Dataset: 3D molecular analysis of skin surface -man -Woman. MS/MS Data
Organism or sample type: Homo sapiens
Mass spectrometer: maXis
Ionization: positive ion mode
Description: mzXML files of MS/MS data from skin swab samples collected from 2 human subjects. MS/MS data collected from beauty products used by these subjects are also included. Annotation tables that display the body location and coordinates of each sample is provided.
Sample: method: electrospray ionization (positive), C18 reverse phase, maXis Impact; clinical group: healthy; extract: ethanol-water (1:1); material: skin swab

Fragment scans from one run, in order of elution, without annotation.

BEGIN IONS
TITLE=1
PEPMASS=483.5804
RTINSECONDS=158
103.910 65
107.084 54
114.941 60
163.796 32
171.073 60
176.055 51
198.122 49
209.085 54
221.084 66
223.067 49
223.165 48
224.078 75
231.171 48
232.928 54
239.983 60
241.056 49
245.135 43
267.154 62
282.926 38
297.135 31
315.120 98
319.307 68
332.091 77
363.057 55
383.224 100
389.967 42
390.069 60
391.068 71
405.071 82
419.137 72
423.167 42
433.157 35
439.870 55
463.392 45
481.017 57
481.200 46
END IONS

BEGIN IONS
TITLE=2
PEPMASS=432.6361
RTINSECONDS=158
84.949 28
107.049 17
118.992 21
133.084 23
175.093 24
177.110 33
181.056 15
186.936 18
218.033 19
221.143 49
222.206 18
239.151 26
261.150 19
275.031 17
277.107 18
280.083 15
282.027 20
303.090 17
309.177 24
310.155 21
313.126 20
330.115 18
341.092 23
352.036 23
364.211 31
383.138 16
386.326 17
390.946 25
397.836 25
402.061 27
412.100 15
414.134 16
415.252 100
415.293 26
415.666 17
416.259 47
END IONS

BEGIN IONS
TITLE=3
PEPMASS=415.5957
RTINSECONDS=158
97.026 31
133.082 100
177.110 41
186.120 48
205.116 20
208.975 56
213.160 50
221.138 81
237.000 46
239.117 14
247.055 33
257.102 55
289.073 41
300.854 12
309.122 30
314.099 23
323.044 33
329.179 44
336.091 58
356.232 49
358.161 37
363.778 36
371.215 36
371.253 65
395.301 33
413.270 66
END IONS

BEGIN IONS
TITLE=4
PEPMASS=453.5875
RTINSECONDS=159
129.102 82
148.047 70
153.018 66
176.124 59
182.093 54
206.086 68
213.030 46
213.128 66
225.119 64
230.914 41
272.155 64
273.039 91
281.106 43
311.074 62
318.291 62
320.164 84
323.254 91
326.165 57
336.803 59
343.023 93
347.140 57
353.081 79
360.250 59
376.087 68
378.084 100
394.040 66
399.079 71
411.156 66
412.173 62
413.159 55
413.301 73
447.690 75
449.085 82
449.895 66
450.186 71
451.218 89
END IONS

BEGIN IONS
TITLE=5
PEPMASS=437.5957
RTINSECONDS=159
137.037 85
151.049 90
170.972 58
213.047 71
213.070 73
221.081 66
229.149 98
258.136 63
262.144 87
286.933 100
290.309 58
291.086 79
297.135 66
299.241 61
302.087 68
324.188 68
345.028 79
346.326 69
347.115 63
354.129 84
365.111 68
370.414 79
375.956 73
404.667 61
406.987 61
408.960 95
415.135 61
416.149 63
435.089 69
435.151 85
435.243 63
435.949 69
END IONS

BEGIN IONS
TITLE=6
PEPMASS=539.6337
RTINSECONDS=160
157.103 65
181.048 95
183.061 86
202.076 68
208.088 70
223.085 63
232.919 30
251.118 53
254.947 84
255.128 49
291.117 33
293.133 82
315.133 54
315.306 51
321.147 39
325.120 65
326.963 40
343.123 54
350.071 53
378.317 40
383.002 44
398.888 60
403.339 37
415.285 65
452.942 58
455.945 39
461.976 42
463.752 44
474.130 74
478.111 39
478.172 72
480.986 82
481.218 58
507.252 72
507.499 100
509.805 56
END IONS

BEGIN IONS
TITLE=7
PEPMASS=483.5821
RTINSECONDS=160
97.010 39
122.032 50
123.138 43
137.058 55
138.071 42
139.078 52
156.949 39
164.888 33
165.072 56
184.074 45
194.078 41
234.062 36
243.081 37
249.098 40
251.073 43
254.090 37
265.082 36
271.106 42
297.106 42
302.886 35
315.124 100
315.157 45
316.128 64
321.165 35
351.077 34
360.110 34
407.200 76
422.062 37
425.133 35
437.699 49
443.403 36
445.983 60
448.786 42
451.170 43
463.174 42
481.235 44
END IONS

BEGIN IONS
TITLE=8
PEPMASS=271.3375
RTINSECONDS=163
90.902 100
102.031 92
123.043 69
130.065 98
141.855 17
149.963 12
155.100 92
158.958 75
162.092 85
183.023 60
208.082 77
211.011 65
215.122 67
229.017 62
248.022 69
249.057 52
251.250 94
262.034 75
262.798 46
269.197 92
END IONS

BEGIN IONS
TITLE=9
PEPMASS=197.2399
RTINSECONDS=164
81.968 28
111.079 30
160.990 69
164.028 61
166.966 100
167.005 9
170.974 42
173.075 58
180.061 55
180.973 39
195.096 61
END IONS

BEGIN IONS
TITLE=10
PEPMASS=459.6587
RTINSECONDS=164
131.008 41
132.939 23
133.087 100
134.093 24
137.114 32
160.148 28
177.121 37
221.140 31
222.138 32
223.061 27
224.102 15
237.959 33
239.148 25
241.001 42
265.155 30
272.149 28
315.076 28
318.131 39
323.226 43
327.197 32
329.183 29
337.903 29
341.066 32
355.126 26
358.161 17
365.081 48
365.191 36
368.922 33
373.161 48
397.261 24
415.249 27
418.262 36
418.974 33
425.002 20
427.154 23
430.157 18
END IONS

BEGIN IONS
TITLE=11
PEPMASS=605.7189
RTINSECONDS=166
81.027 53
117.073 91
187.039 55
249.108 60
274.010 60
281.954 69
297.142 69
299.083 51
309.119 85
320.121 75
321.133 65
329.093 60
341.151 53
385.173 85
433.058 64
445.253 100
454.035 84
463.067 75
465.103 45
467.096 71
469.688 98
481.274 67
481.999 67
513.027 62
515.156 58
531.617 78
550.376 47
552.263 94
571.665 94
579.095 65
589.521 33
592.079 80
597.542 91
601.629 35
603.200 87
604.018 58
END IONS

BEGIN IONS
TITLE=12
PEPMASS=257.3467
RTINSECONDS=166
117.092 100
159.075 58
167.143 86
170.972 79
173.801 32
187.167 70
195.101 46
198.089 82
199.090 77
211.042 65
211.129 63
254.204 56
255.116 75
END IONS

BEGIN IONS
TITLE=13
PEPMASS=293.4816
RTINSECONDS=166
109.102 17
125.097 19
144.108 22
160.133 100
180.080 10
183.021 14
193.026 21
193.136 26
196.084 27
202.119 18
207.136 18
215.108 17
246.046 6
253.089 26
254.045 18
272.980 24
273.227 13
275.253 14
291.157 15
END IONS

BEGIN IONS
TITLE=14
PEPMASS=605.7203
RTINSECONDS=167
107.047 48
125.059 58
141.053 61
189.052 59
190.088 47
217.082 47
250.110 54
251.121 94
259.096 49
265.148 46
273.065 53
275.018 52
291.032 68
291.765 49
297.169 43
309.126 47
315.157 43
325.985 44
339.103 43
357.089 53
368.170 48
383.784 49
409.375 44
455.007 49
461.112 48
470.106 52
472.883 46
474.097 58
477.980 52
521.678 46
526.159 54
574.465 75
585.373 54
600.756 71
602.727 85
603.209 100
END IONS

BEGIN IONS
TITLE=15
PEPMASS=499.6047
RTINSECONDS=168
77.945 84
105.916 96
128.072 53
144.039 93
151.040 62
152.041 67
169.044 69
181.053 100
185.082 78
206.124 67
207.067 80
249.120 62
251.127 55
254.947 87
269.073 85
271.087 64
305.151 53
314.391 25
315.097 60
323.061 44
335.056 71
335.093 47
337.190 58
338.115 73
339.129 75
346.833 31
373.107 75
410.999 47
411.983 47
437.125 91
439.236 69
455.151 76
480.197 58
484.330 53
497.174 91
497.248 58
END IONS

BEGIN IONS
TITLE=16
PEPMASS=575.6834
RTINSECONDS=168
83.967 69
99.043 69
110.880 64
162.110 63
182.056 74
182.099 100
199.059 58
212.786 64
213.102 45
217.076 76
227.135 69
254.940 63
260.099 55
266.917 73
273.974 82
286.135 47
338.990 60
341.232 63
350.995 48
354.346 48
369.121 39
385.732 74
388.064 68
411.067 52
414.260 79
417.146 55
417.188 87
431.325 39
493.113 45
501.208 39
531.141 68
533.123 66
564.264 55
567.098 92
573.193 44
574.069 55
END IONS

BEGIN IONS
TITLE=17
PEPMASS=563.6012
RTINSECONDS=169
176.988 53
181.048 87
198.069 70
199.101 83
219.198 70
243.106 60
267.161 74
273.111 62
291.949 79
299.134 79
334.929 74
359.084 100
372.085 79
375.085 74
379.006 64
397.261 57
421.082 100
429.204 62
440.521 79
462.190 66
477.185 68
481.266 83
489.497 94
500.069 83
503.585 68
508.001 85
528.114 66
531.218 77
534.198 57
543.291 96
544.316 60
544.597 66
545.291 64
549.536 55
560.183 74
561.196 79
END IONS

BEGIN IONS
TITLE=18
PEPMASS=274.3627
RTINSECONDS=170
100.927 55
102.021 83
160.138 60
166.101 40
172.063 48
175.062 55
226.177 25
230.071 49
235.272 18
241.165 66
248.016 42
254.098 71
254.144 42
255.115 48
255.198 68
257.247 68
272.037 57
272.139 100
272.198 69
END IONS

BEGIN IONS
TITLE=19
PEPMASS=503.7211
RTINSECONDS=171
131.070 34
133.083 100
175.096 23
176.164 31
177.111 47
178.116 27
185.050 28
190.085 24
193.081 30
211.071 24
221.141 68
222.135 24
225.080 25
263.079 30
263.102 28
265.164 23
272.041 24
283.114 25
284.183 30
315.112 22
323.218 22
353.216 24
362.073 35
379.963 25
380.968 30
415.042 31
415.123 27
415.252 46
416.267 35
431.230 32
446.134 31
452.159 24
459.149 28
461.283 22
488.256 31
501.239 28
END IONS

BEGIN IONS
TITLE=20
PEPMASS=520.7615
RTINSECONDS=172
133.083 73
177.110 33
190.000 41
194.219 27
221.136 73
223.855 35
223.956 32
237.104 35
239.136 32
256.962 30
267.177 34
274.976 30
281.136 32
295.108 42
329.176 37
362.156 31
364.203 32
370.196 30
407.208 20
407.995 22
418.132 23
441.253 25
452.105 29
459.270 56
479.247 30
481.506 54
487.158 37
494.121 22
500.928 23
503.307 100
504.210 21
504.318 38
504.376 27
518.172 31
519.137 27
END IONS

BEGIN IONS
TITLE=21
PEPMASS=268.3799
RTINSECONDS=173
101.057 74
123.082 55
124.009 62
141.089 83
144.953 21
151.000 22
160.891 62
168.066 59
172.084 64
172.103 60
189.803 55
205.082 69
209.083 100
209.111 81
210.090 71
217.217 17
217.792 34
219.092 47
224.880 69
226.923 64
233.117 67
238.091 60
239.268 48
247.919 66
252.722 55
END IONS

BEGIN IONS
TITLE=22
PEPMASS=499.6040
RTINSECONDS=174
106.040 83
113.082 77
128.062 58
133.086 81
137.063 66
140.044 60
159.115 70
181.045 87
181.072 43
194.990 72
209.053 75
220.082 79
220.114 72
230.744 70
240.072 47
260.989 70
268.101 64
279.041 66
283.087 64
309.903 94
311.077 53
316.062 91
322.142 45
325.091 72
344.100 96
352.043 83
372.078 100
372.365 60
385.064 70
388.962 51
399.194 58
428.125 49
430.268 55
454.141 68
458.983 77
486.679 47
END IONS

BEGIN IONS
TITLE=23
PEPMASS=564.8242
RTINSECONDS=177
133.084 30
145.840 14
175.038 18
177.105 15
179.973 19
181.048 18
185.082 15
197.077 21
221.137 14
265.170 17
283.154 16
307.111 17
307.150 18
309.192 17
312.205 14
312.271 16
351.200 16
370.073 13
377.056 14
415.244 40
437.100 13
460.301 15
491.083 14
503.304 14
504.304 20
505.126 18
525.822 15
529.326 14
544.302 13
546.811 13
547.333 100
548.328 47
549.023 14
549.342 15
550.591 14
563.161 28
END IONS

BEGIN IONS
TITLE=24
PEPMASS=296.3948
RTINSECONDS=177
95.936 70
127.083 73
155.142 58
161.053 57
161.133 73
183.082 63
200.144 57
209.113 60
211.074 46
211.120 63
211.928 64
215.108 45
220.109 84
221.110 60
235.098 76
235.126 39
239.233 100
246.111 43
251.111 99
251.976 63
253.076 55
256.120 51
256.761 37
257.263 57
257.772 30
258.248 46
277.121 61
281.243 48
286.091 61
294.149 72
294.243 78
END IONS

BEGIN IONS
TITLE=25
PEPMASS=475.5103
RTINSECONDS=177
150.829 8
151.037 41
157.136 63
176.029 48
181.048 49
183.926 46
191.109 48
203.039 53
230.276 33
234.946 44
249.082 28
259.099 44
272.031 51
282.104 37
283.147 32
297.147 68
303.187 42
311.151 38
315.055 54
322.125 53
323.140 46
347.111 42
350.131 51
355.107 42
382.165 46
384.994 59
389.052 30
390.054 52
414.264 27
431.123 42
473.134 49
473.191 100
END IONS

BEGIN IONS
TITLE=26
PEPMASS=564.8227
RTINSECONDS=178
98.974 39
162.090 44
182.066 35
221.140 37
222.019 36
228.974 55
237.006 34
253.098 49
255.226 35
285.129 43
291.032 48
292.983 36
300.119 47
303.087 39
306.728 34
308.154 31
309.185 52
312.268 40
321.122 39
325.127 53
353.227 41
371.215 40
436.127 31
441.181 33
505.104 34
505.135 31
531.117 35
531.608 37
546.192 43
547.334 100
548.334 37
560.574 32
561.149 35
562.238 40
563.163 36
563.210 60
END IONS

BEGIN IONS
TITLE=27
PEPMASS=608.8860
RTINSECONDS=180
133.084 84
135.102 69
161.060 75
165.049 69
177.113 78
182.991 76
251.086 71
259.090 85
308.151 85
339.188 65
351.129 91
353.138 75
376.087 95
377.976 96
381.193 71
395.186 89
462.232 98
464.048 96
490.131 73
509.275 85
521.051 87
522.624 76
527.520 71
536.099 69
546.095 93
547.705 84
550.278 69
560.028 100
564.055 82
575.276 80
586.240 82
591.357 82
599.075 73
602.283 100
606.533 69
607.225 80
END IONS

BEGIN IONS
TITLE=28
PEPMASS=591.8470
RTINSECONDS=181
95.045 42
133.086 81
175.096 38
175.844 35
177.025 47
177.114 64
181.053 32
198.086 34
201.110 37
203.014 45
217.152 32
219.122 35
222.957 32
227.201 37
232.073 37
247.073 41
265.162 100
267.154 33
269.063 44
282.071 40
286.131 31
309.187 47
309.215 39
397.237 64
415.252 37
421.682 49
442.294 45
455.070 30
459.277 38
466.086 41
507.078 39
534.369 47
539.629 43
547.328 48
573.373 37
577.109 32
END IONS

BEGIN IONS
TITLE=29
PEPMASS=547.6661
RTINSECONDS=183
137.061 91
180.080 60
206.058 56
209.122 54
213.085 51
227.129 74
228.105 63
267.164 93
277.094 98
278.016 65
282.990 72
283.148 58
291.100 77
303.115 81
327.161 68
360.050 82
367.106 67
374.862 58
376.848 49
400.946 84
410.076 100
458.076 74
461.502 84
480.284 89
485.176 61
494.793 56
496.787 70
527.013 65
527.109 63
531.902 65
542.132 51
544.720 100
544.943 56
545.194 56
545.226 84
546.142 58
END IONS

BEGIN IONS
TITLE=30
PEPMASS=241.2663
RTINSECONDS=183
125.061 92
125.101 82
135.079 65
167.968 78
181.046 84
181.075 71
188.077 92
193.106 55
198.114 78
221.184 65
222.192 67
224.159 73
225.149 67
239.122 100
END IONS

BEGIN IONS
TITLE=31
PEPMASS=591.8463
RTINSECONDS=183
177.110 54
181.050 71
193.009 63
204.030 52
245.079 73
245.135 49
251.108 56
267.151 68
282.051 71
283.181 83
287.048 63
290.086 65
322.943 94
347.189 73
353.220 100
363.023 81
367.201 57
373.219 59
384.959 57
397.051 70
401.073 76
405.107 54
437.242 56
459.312 57
465.120 63
475.084 68
527.009 81
529.327 57
537.948 78
538.165 68
544.237 83
547.342 59
548.203 54
569.142 79
589.216 79
589.801 100
END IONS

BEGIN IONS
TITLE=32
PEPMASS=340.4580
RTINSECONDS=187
122.085 36
127.031 53
134.996 85
158.977 68
158.994 65
165.064 77
169.094 64
181.048 44
185.088 65
216.022 58
216.977 76
225.278 38
232.125 61
241.140 67
242.151 82
267.161 50
281.136 100
283.272 85
290.845 53
299.059 38
300.896 73
302.094 41
303.160 55
307.192 62
307.676 89
311.134 82
324.174 39
325.078 64
329.185 73
329.685 67
END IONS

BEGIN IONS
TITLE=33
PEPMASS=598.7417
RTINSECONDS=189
109.987 19
118.043 16
122.030 20
133.068 16
138.183 22
146.035 17
167.069 32
173.057 18
173.214 18
179.038 18
179.789 18
181.050 15
181.091 16
190.061 22
205.084 100
206.089 17
217.085 27
219.083 16
234.111 19
235.097 73
253.013 15
265.107 70
292.109 21
310.082 17
315.084 18
335.097 18
341.077 20
363.080 16
371.151 19
386.096 17
401.159 55
413.159 21
451.268 16
519.166 26
519.695 20
544.260 16
END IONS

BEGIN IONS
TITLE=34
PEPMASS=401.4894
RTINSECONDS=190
109.061 42
163.038 68
177.049 43
201.088 49
202.054 78
209.111 51
216.092 50
218.074 56
233.057 43
237.144 44
244.924 43
247.077 44
247.102 49
249.035 50
265.087 49
272.150 89
278.065 54
310.087 83
311.699 52
315.081 100
319.092 60
323.068 43
325.149 54
331.112 78
333.122 58
339.131 53
346.059 48
363.915 60
372.158 47
373.238 58
378.160 49
383.148 83
384.146 51
384.174 49
385.196 64
399.202 58
END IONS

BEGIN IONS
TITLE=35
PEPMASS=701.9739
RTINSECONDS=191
105.983 46
120.082 100
126.051 77
132.067 95
134.063 66
164.054 43
180.016 100
201.054 77
205.045 75
232.010 64
241.072 55
245.070 55
248.107 86
263.079 88
305.151 77
319.047 48
320.178 45
323.136 55
325.153 89
343.097 46
351.193 84
396.944 100
415.172 66
431.123 54
441.094 82
445.194 61
513.124 75
536.159 48
568.900 64
598.861 68
608.132 48
642.218 59
683.164 52
698.454 91
700.220 52
700.362 59
END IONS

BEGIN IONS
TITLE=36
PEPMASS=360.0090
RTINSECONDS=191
133.084 42
133.100 38
161.055 42
162.069 40
180.037 40
188.102 47
193.042 44
197.091 38
210.122 42
215.973 38
227.105 46
232.128 38
235.123 53
250.088 40
254.137 42
257.118 47
296.686 45
303.074 41
303.132 52
317.039 42
325.160 38
325.250 47
335.100 36
337.099 43
343.097 38
343.160 40
349.234 42
349.725 50
351.129 53
351.200 100
351.699 82
END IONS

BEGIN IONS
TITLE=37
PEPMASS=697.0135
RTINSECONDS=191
114.960 48
145.104 63
171.034 46
174.972 43
181.042 31
235.984 46
245.077 62
245.182 39
315.168 51
323.176 48
370.234 74
386.901 51
401.109 33
415.094 55
415.163 46
416.165 46
431.123 41
453.112 53
463.071 44
469.084 33
501.226 45
505.270 31
507.033 47
507.212 41
509.105 46
513.247 37
566.634 68
584.657 45
597.250 48
600.186 56
604.301 38
675.386 51
679.402 100
680.400 38
694.242 49
694.295 48
END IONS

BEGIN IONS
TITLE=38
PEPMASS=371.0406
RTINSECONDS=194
136.117 19
149.099 19
166.089 27
177.108 21
199.126 52
207.059 19
211.170 71
221.133 44
229.163 20
232.124 24
232.134 22
243.151 73
245.064 20
252.197 20
254.134 49
261.126 24
265.158 22
276.151 22
309.164 23
309.190 25
324.102 29
325.102 20
328.123 20
351.207 19
351.711 24
353.196 20
356.049 21
362.220 100
362.725 57
362.853 18
363.219 24
369.247 23
END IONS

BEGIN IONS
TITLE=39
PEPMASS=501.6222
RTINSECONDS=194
132.101 76
133.020 17
133.089 93
151.046 84
169.068 64
233.083 72
239.111 60
243.052 60
258.997 74
261.137 76
263.147 69
278.142 86
283.050 55
285.039 29
289.774 52
309.213 50
312.145 71
322.000 67
323.215 22
355.039 55
358.150 62
390.081 59
409.157 100
411.087 50
441.307 55
449.110 52
458.101 64
464.905 12
489.404 26
496.192 52
496.560 52
497.243 83
499.158 36
END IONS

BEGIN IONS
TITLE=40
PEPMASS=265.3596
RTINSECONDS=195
99.065 22
106.979 35
109.067 69
120.896 52
144.991 56
160.135 54
164.028 19
173.062 69
174.883 46
190.060 55
192.109 45
195.135 21
202.187 25
209.119 100
214.076 44
215.050 66
219.097 48
229.138 54
231.135 37
233.077 36
235.098 27
246.292 46
249.139 42
254.087 48
263.124 46
263.157 42
END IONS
